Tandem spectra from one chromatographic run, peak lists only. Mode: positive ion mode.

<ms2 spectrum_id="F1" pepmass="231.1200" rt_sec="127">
<productMz>231.120 91.050 208.934 172.902 205.001 207.014 105.029 150.062 167.073 97.033 146.959 215.022</productMz>
<abundance>100 8 7 6 6 6 5 5 5 5 5 5</abundance>
</ms2>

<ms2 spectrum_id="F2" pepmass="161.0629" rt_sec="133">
<productMz>161.063 139.049 148.057 138.042 148.028 112.953 90.943 149.977 97.058 80.941 115.076 150.956</productMz>
<abundance>100 16 9 9 6 3 3 3 3 3 3 2</abundance>
</ms2>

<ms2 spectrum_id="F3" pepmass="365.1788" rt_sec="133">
<productMz>365.179 347.168 348.171 324.208 321.128 349.178 167.069</productMz>
<abundance>100 21 3 2 1 1 1</abundance>
</ms2>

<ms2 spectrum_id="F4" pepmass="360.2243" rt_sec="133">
<productMz>181.047 219.120 87.041 199.060 131.069 343.103 307.180 208.100 182.050 220.124 298.000 88.057 121.021 133.064 97.063 163.069 233.068 271.715 147.078 209.094 178.035 259.097 286.000</productMz>
<abundance>100 29 12 11 10 9 9 8 7 6 5 5 5 5 5 5 5 4 4 4 4 4 4</abundance>
</ms2>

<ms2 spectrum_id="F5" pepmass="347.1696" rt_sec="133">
<productMz>185.079 153.054 347.172 186.083 170.056</productMz>
<abundance>100 13 12 8 6</abundance>
</ms2>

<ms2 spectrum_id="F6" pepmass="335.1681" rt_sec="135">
<productMz>335.167 303.142 304.144 193.085 291.094 275.025 333.163 317.133 244.069</productMz>
<abundance>100 81 24 7 5 4 4 4 4</abundance>
</ms2>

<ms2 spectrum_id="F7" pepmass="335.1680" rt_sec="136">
<productMz>167.068 303.146 137.057 335.170 304.145 185.080 97.055 112.073 333.151 279.044 237.958 151.071 138.060 268.073 278.106 154.130 250.078 124.036 121.058 107.049 131.066 269.026 191.023 223.051 245.075 272.091 283.033 305.123 324.110 205.043 238.078 249.024 281.105 295.100 333.227 163.071</productMz>
<abundance>100 71 60 47 29 21 17 14 14 13 12 12 12 11 11 10 10 10 10 9 9 9 9 9 9 9 9 9 9 8 8 8 8 8 8 8</abundance>
</ms2>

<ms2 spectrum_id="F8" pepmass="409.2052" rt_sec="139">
<productMz>409.207 391.196 407.186 392.200 209.079 251.123 278.162 293.086 233.076 277.093 164.051 209.047 167.072 227.081 241.019 94.066 349.082</productMz>
<abundance>100 20 5 3 3 1 1 1 1 1 1 1 1 1 1 1 1</abundance>
</ms2>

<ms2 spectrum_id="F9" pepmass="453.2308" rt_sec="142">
<productMz>453.231 435.221 409.172 436.229 251.127 412.256 167.072 214.120 228.087 225.110 277.096 451.203 252.132 410.184 185.046 241.138 268.079 324.158 358.659 379.398 124.040 340.079 145.086 213.087 249.119 353.153 437.207</productMz>
<abundance>100 16 7 2 2 2 2 2 2 1 1 1 1 1 1 1 1 1 1 1 1 1 1 1 1 1 1</abundance>
</ms2>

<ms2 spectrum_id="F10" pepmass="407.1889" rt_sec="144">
<productMz>407.190 349.182 209.078 249.101 181.121 405.155 180.071 234.991 121.099 347.204 249.032 268.081 325.145 391.231 149.059 191.070 124.036 192.075 220.992 267.085 284.032 312.983 386.146 205.087 303.131 181.053 187.061 278.157 366.983 393.194 284.100 315.121 329.155 188.094 226.082 261.056</productMz>
<abundance>100 5 3 2 2 2 2 1 1 1 1 1 1 1 1 1 1 1 1 1 1 1 1 1 1 1 1 1 1 1 1 1 1 1 1 1</abundance>
</ms2>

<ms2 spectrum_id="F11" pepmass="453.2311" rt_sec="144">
<productMz>453.232 435.223 267.156 267.117 451.214 269.138 436.220 209.079 265.106 265.139 341.247 168.066 435.124 321.121 428.090 252.060 266.141 149.058 155.112 251.089 409.171 435.267 286.106 174.109 257.985 280.126 120.074 305.057 349.132 189.113 268.113 357.048 411.097 437.218 413.182 183.091</productMz>
<abundance>100 21 12 12 10 8 6 5 3 3 3 3 2 2 2 2 2 2 1 1 1 1 1 1 1 1 1 1 1 1 1 1 1 1 1 1</abundance>
</ms2>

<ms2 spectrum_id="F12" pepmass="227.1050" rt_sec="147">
<productMz>227.103 163.939 181.944 205.088 209.109 127.105 162.006 133.096 169.085 183.076 99.040 146.959 167.025 169.125 155.106 181.085 182.056 208.087 193.031 220.108 162.134 186.960 191.117 121.098 132.086 211.092 159.969 161.868 205.137 83.047 177.984 185.051 209.028 211.124 167.142 173.117</productMz>
<abundance>100 18 18 15 12 10 9 9 9 9 9 8 8 8 8 8 7 7 7 7 7 7 7 6 6 6 6 6 6 5 5 5 5 5 5 5</abundance>
</ms2>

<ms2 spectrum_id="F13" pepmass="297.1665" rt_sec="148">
<productMz>297.166 154.066 295.155 202.051 272.038 211.011 223.035 269.136 281.178 282.985 272.076 261.173 267.093 235.007 135.111 137.057 187.071 217.163 219.047 242.068 267.057 279.159 281.139 141.064 216.147 250.111 260.130 142.059 153.052 166.030 210.120 221.066 281.203 239.031 249.111 268.116</productMz>
<abundance>100 7 7 6 6 5 5 5 5 5 5 5 4 4 4 4 4 4 4 4 4 4 4 4 4 4 4 4 4 4 4 4 4 3 3 3</abundance>
</ms2>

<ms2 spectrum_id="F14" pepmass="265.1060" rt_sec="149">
<productMz>249.142 173.058 205.082 174.070 209.113 190.064 249.112 203.066 241.980 193.095 129.075 143.101 263.122 211.091 159.077 174.972 208.135 219.061 252.932 189.022 205.109 213.970 217.084 200.014 243.092 207.021 231.125 237.121</productMz>
<abundance>100 92 91 62 55 51 47 42 38 37 33 33 33 32 31 31 29 29 28 26 26 26 24 23 22 21 21 21</abundance>
</ms2>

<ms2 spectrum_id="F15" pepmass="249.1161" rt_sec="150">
<productMz>249.117 227.106 167.109 231.123 213.116 205.088 111.076 121.099 157.087 187.075 228.102 174.091 175.096 183.072 125.027 161.062 195.031 195.081 139.112 179.059 122.101 204.048 207.081 231.098 95.043 149.093 164.971 207.054 233.051 204.980 208.946 144.052 226.069 233.082 185.116 203.115</productMz>
<abundance>100 9 5 4 4 4 4 3 3 3 2 2 2 2 2 2 2 2 2 2 2 2 2 2 2 2 2 2 2 2 2 1 1 1 1 1</abundance>
</ms2>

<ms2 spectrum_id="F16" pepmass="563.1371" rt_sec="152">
<productMz>387.134 563.137 388.140 231.055 249.066 213.040 337.107</productMz>
<abundance>100 41 18 12 10 8 4</abundance>
</ms2>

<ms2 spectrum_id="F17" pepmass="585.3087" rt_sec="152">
<productMz>585.309 541.249 567.305 583.296 542.260 267.157 568.296 337.108 249.112 353.196 271.119 339.181 421.148 583.334 239.136 429.118 137.051 583.178 583.109 255.093 342.157 454.188 321.166 373.166 486.667 558.088 338.151 499.204 311.139 207.061 369.146 453.206 383.130 535.051 543.248 545.370</productMz>
<abundance>100 11 9 6 6 6 3 3 2 2 2 2 2 2 2 2 2 2 2 2 2 2 2 2 2 2 2 2 1 1 1 1 1 1 1 1</abundance>
</ms2>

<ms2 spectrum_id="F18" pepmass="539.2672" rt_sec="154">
<productMz>539.267 409.092 257.045 181.046 265.141 283.141 295.149 267.159 337.094 376.120 337.117 361.184 411.104 279.074 481.265 372.175 381.172 387.155 225.112 537.146 217.071 387.198 268.162 537.194 537.251 410.099 351.171 388.064 359.174 405.031 316.190 376.028 294.089 263.123 363.195 276.084</productMz>
<abundance>100 19 6 6 5 5 4 4 4 4 3 3 3 3 3 3 3 3 3 2 2 2 2 2 2 2 2 2 2 2 2 2 2 2 2 2</abundance>
</ms2>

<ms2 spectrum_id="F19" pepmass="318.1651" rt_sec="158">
<productMz>318.165 177.052 151.035 316.153 316.216 301.113 273.113 270.205 150.059 245.048 271.095 315.178 149.053 283.101 209.088 271.209 307.102 200.086 131.047 181.121 214.090 234.094 256.098 182.040 305.174 285.114 120.041 212.086 105.064 163.152 192.085 293.061 277.088 280.138 227.150 257.251</productMz>
<abundance>100 19 11 11 9 9 8 8 7 6 5 5 5 5 5 5 5 5 4 4 4 4 4 4 4 4 4 4 4 4 4 4 4 4 3 3</abundance>
</ms2>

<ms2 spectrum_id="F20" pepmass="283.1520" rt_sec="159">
<productMz>283.149 123.038 156.010 225.105 265.142 167.065 281.136 207.101 201.064 183.093 80.018 226.115 210.074 241.076 180.074 203.026 131.079 233.066 173.097 237.073 281.101 215.084 240.133 165.088 203.102 191.084 233.111 252.088 141.051 235.106 251.074 195.017 101.051 125.041 137.060 201.102</productMz>
<abundance>100 60 37 17 14 13 11 10 8 7 7 7 7 7 7 7 6 6 6 6 5 5 5 5 5 5 5 5 5 5 5 5 4 4 4 4</abundance>
</ms2>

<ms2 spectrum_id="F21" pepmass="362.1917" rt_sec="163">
<productMz>362.192 360.186 359.688 163.074 155.067 89.055 133.084 273.056 167.071 227.136 317.103 253.037 316.204 177.109 317.062 317.220 91.069 315.141 359.177 335.211 192.094 264.067 267.140 306.159 315.082 125.058 189.082 257.175 285.174 299.284 360.156 108.053 133.066 144.082 185.131 242.118</productMz>
<abundance>100 5 5 3 2 2 1 1 1 1 1 1 1 1 1 1 1 1 1 1 1 1 1 1 1 1 1 1 1 1 1 1 1 1 1 1</abundance>
</ms2>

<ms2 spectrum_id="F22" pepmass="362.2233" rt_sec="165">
<productMz>89.055 133.083 155.097 163.073 296.100 80.050 168.102 124.078 327.157 137.057 177.111 181.049 296.132 185.048 316.082 313.154 138.061 146.089 340.722 360.167 221.145 253.113 309.002 173.062 119.042 199.126 301.134 329.064 171.097 222.151 277.807 301.064 201.091 338.103 102.065 129.091</productMz>
<abundance>100 79 41 25 22 18 18 16 15 14 13 12 12 12 11 10 10 10 10 10 10 9 9 9 9 9 9 9 8 8 8 8 8 8 8 8</abundance>
</ms2>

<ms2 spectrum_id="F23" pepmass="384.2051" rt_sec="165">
<productMz>384.206 223.129 163.034 382.203 373.738 133.076 267.118 100.083 234.125 321.081 335.817 340.187 87.043 263.082 121.025 164.069 225.115 162.062 294.095 300.039 144.076 381.703 185.115 305.096 116.056 300.126 272.130 337.039 365.115 217.197 163.109 381.190 382.117 351.178 363.063 252.100</productMz>
<abundance>100 9 3 3 2 2 2 2 2 2 2 2 2 2 2 2 2 2 2 2 2 2 2 2 2 2 2 2 2 1 1 1 1 1 1 1</abundance>
</ms2>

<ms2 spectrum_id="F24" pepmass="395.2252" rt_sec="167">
<productMz>211.094 89.055 166.086 144.075 393.218 133.083 393.190 263.081 122.070 393.153 300.142 225.117 232.124 233.151 145.044 375.433 333.168 265.159 303.083 207.071 177.112 188.098 209.060 235.091 215.074 267.149 219.091 221.145 264.084 350.118 155.094</productMz>
<abundance>100 35 24 23 21 19 18 12 9 9 7 7 7 6 6 6 6 5 5 5 5 5 5 5 5 5 4 4 4 4 4</abundance>
</ms2>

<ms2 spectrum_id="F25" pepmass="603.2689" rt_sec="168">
<productMz>415.164 416.168 245.069 263.081 227.059 417.170</productMz>
<abundance>100 24 12 11 7 4</abundance>
</ms2>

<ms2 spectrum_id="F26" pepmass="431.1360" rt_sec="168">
<productMz>431.139 428.733 261.043 428.232 429.234 413.125 279.051 429.148 243.032 412.119 232.068 262.046 263.044 209.113 234.082 303.084 89.055 176.995 259.039 278.058 261.110 279.119 414.124 247.093 267.162 211.099 411.131 137.059 384.128 233.069</productMz>
<abundance>100 74 68 38 37 33 20 19 13 13 10 8 5 5 5 5 4 4 4 4 4 4 4 3 3 3 3 3 3 3</abundance>
</ms2>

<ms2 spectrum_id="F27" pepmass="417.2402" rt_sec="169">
<productMz>415.163 245.067 263.080 144.074 133.083 188.100 166.088 227.058 89.055 261.044 210.117 415.117 283.178 233.078 401.166 80.050 211.092 167.066 209.079 232.126 221.138 177.114 163.074 133.063 189.126 401.123 171.108 193.080 259.116 315.095 163.094 262.096 399.138 187.063 204.050 229.090</productMz>
<abundance>100 95 85 57 42 41 39 32 27 22 19 18 17 15 14 14 14 13 13 12 12 11 11 10 9 9 9 9 9 9 9 9 9 8 8 8</abundance>
</ms2>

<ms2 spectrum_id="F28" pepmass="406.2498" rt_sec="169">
<productMz>89.055 133.084 177.110 124.075 146.096 199.128 87.041 258.080 267.086 155.086 333.155 311.095 218.079 391.214 164.102 217.098 264.078 326.993 191.107 208.083 90.059 102.073 109.053 196.084 235.128 268.097 279.080 349.136 389.192 191.069 184.073 352.048 151.121 190.114 282.054 80.049</productMz>
<abundance>100 69 61 41 29 28 22 21 19 19 19 16 15 15 14 14 14 14 13 13 13 13 13 13 13 13 13 13 13 12 12 12 12 12 12 11</abundance>
</ms2>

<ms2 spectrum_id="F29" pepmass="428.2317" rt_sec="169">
<productMz>428.231 261.039 426.219 425.723 166.090 243.032 177.113 353.110 426.258 279.051 221.115 425.253 241.108 146.993 412.128 305.117 254.182 354.138 230.016 265.100 139.073 290.101 320.104 375.240 263.083 425.216 185.076 232.131 167.040 99.979 211.066 246.127 381.150 284.037 296.095 409.221</productMz>
<abundance>100 9 9 8 6 6 4 4 3 3 3 3 3 3 3 2 2 2 2 2 2 2 2 2 2 2 2 2 2 2 2 2 2 2 2 2</abundance>
</ms2>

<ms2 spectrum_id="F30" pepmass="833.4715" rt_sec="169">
<productMz>833.471 831.246 499.193 496.247 718.571 189.125 823.591 423.196 431.163 181.048 497.157 650.799 824.856 519.139 800.550 295.085 466.788 493.200 498.108 315.161 603.187 334.138 575.655 395.200 576.827 746.433 820.567 453.160 519.311 153.090 193.112 569.654 644.002 776.864 216.109 263.163</productMz>
<abundance>100 6 6 5 5 5 5 5 5 5 4 4 4 4 4 3 3 3 3 3 3 3 3 3 3 3 3 3 3 3 3 3 3 3 3 3</abundance>
</ms2>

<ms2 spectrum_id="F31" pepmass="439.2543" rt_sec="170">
<productMz>166.089 437.248 133.082 188.102 144.077 89.056 210.115 177.111 221.145 232.130 175.094 417.245 283.149 134.090 254.146 87.039 264.132 301.129 437.158 263.128 373.215 145.080 199.136 111.070 283.227 327.112 239.143 285.142 371.164 233.088 304.070 280.113 283.032 285.170 436.758 151.029</productMz>
<abundance>100 94 87 79 71 58 36 34 30 29 23 19 18 16 13 12 12 12 10 10 10 10 10 10 10 10 9 9 9 9 9 9 9 9 9 9</abundance>
</ms2>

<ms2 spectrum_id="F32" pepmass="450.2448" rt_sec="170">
<productMz>450.245 447.232 447.734 210.113 448.235 133.082 144.073 266.148 367.163 270.100 440.489 265.140 397.178 279.119 387.234 132.073 166.085 187.083 230.060 282.106 238.133 412.103 219.121 182.090 209.077 417.225 295.089 370.140 375.069 267.139 351.133 411.223</productMz>
<abundance>100 8 7 5 5 4 3 3 3 3 3 3 2 2 2 2 2 2 2 2 2 2 2 2 2 2 2 2 2 2 2 2</abundance>
</ms2>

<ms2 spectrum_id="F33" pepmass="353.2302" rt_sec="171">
<productMz>353.229 351.179 293.140 181.054 203.107 193.122 335.235 292.163 87.041 111.045 283.154 79.050 255.178 272.108 257.063 317.173 135.080 334.726 336.236</productMz>
<abundance>100 62 6 6 5 4 4 4 3 3 3 3 3 3 3 3 3 2 2</abundance>
</ms2>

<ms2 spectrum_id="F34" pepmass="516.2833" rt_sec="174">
<productMz>516.284 144.074 307.153 211.169 233.078 514.276 305.133 175.153 188.100 232.130 513.274 191.140 505.288 245.114 395.104 514.321 210.120 513.781 163.044 348.115 353.128 273.112 322.017 257.057 342.703 427.199 166.089 296.184 461.678 472.144 89.057 188.070 257.096 132.098 189.076 289.088</productMz>
<abundance>100 8 8 6 5 4 4 3 3 3 3 3 3 2 2 2 2 2 2 2 2 2 2 2 2 2 2 2 2 2 2 2 2 2 2 2</abundance>
</ms2>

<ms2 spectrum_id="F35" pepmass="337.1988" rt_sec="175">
<productMz>337.200 230.068 319.196 335.138 295.047 221.114 299.061 235.103 267.050 236.068 149.095 113.054 335.183 221.087 328.073 303.202 243.141 321.178 254.113 285.846 303.156 313.071 137.050 153.091 135.086 201.080 225.114 231.070 233.151 225.038 302.208 109.020 215.017 243.065 124.039 161.060</productMz>
<abundance>100 18 7 6 6 5 5 5 4 4 4 4 4 4 4 4 3 3 3 3 3 3 3 3 3 3 3 3 3 3 3 3 3 3 3 3</abundance>
</ms2>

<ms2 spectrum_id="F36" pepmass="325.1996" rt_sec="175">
<productMz>325.203 230.073 323.183 323.144 221.037 261.153 283.120 307.203 172.125 307.134 87.045 212.076 221.092 231.080 142.095 233.092 155.033 306.169 289.188 264.951 124.036 238.049 251.122 255.152 119.084 161.095 225.054 280.168 93.068 165.992 167.068 241.170 287.079 149.095 201.051 202.013</productMz>
<abundance>100 75 37 13 9 8 8 8 7 7 7 7 7 7 7 7 6 6 6 5 5 5 5 5 5 5 5 5 5 5 5 5 5 5 5 5</abundance>
</ms2>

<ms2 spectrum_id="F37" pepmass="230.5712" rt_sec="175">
<productMz>105.030 179.000 215.022 197.010 149.059 207.054 163.024 225.065 181.037 106.033 145.014 160.990 150.060 151.063</productMz>
<abundance>100 31 25 24 19 19 12 10 9 8 6 6 5 4</abundance>
</ms2>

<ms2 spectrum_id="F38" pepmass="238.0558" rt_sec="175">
<productMz>105.029 149.058 182.972 212.983 220.994 200.982 106.033 153.989 81.029 164.081 144.988 154.978 150.977 194.976 150.055 208.987</productMz>
<abundance>100 98 18 17 10 8 7 7 6 6 6 6 5 4 4 4</abundance>
</ms2>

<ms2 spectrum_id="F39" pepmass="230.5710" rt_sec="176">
<productMz>105.030 197.010 215.021 106.033 178.999 225.064 207.055 149.057 163.026 150.061 160.989 181.039 198.016 145.016 180.002 212.094 95.082 193.116</productMz>
<abundance>100 47 37 26 22 22 21 18 14 14 13 12 8 7 6 5 4 4</abundance>
</ms2>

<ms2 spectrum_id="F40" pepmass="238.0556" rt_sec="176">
<productMz>105.030 149.058 150.059 212.986 163.074 220.991 123.078 201.016 219.135 177.094 173.133 105.064 168.984 200.991 181.093 128.963 214.081 221.995 159.110 175.122 192.958 204.967 149.097 133.106 93.072 125.063 143.036 167.124 221.151</productMz>
<abundance>100 59 20 12 9 8 6 6 6 6 6 5 5 5 5 5 5 5 5 5 5 5 4 4 4 4 4 4 4</abundance>
</ms2>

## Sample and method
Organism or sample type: Homo sapiens
Acquired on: maXis
Study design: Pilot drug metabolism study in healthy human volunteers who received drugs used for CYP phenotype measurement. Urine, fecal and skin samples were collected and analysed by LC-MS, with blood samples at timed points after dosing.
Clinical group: healthy
Material: skin
Study: DrugMetabolism
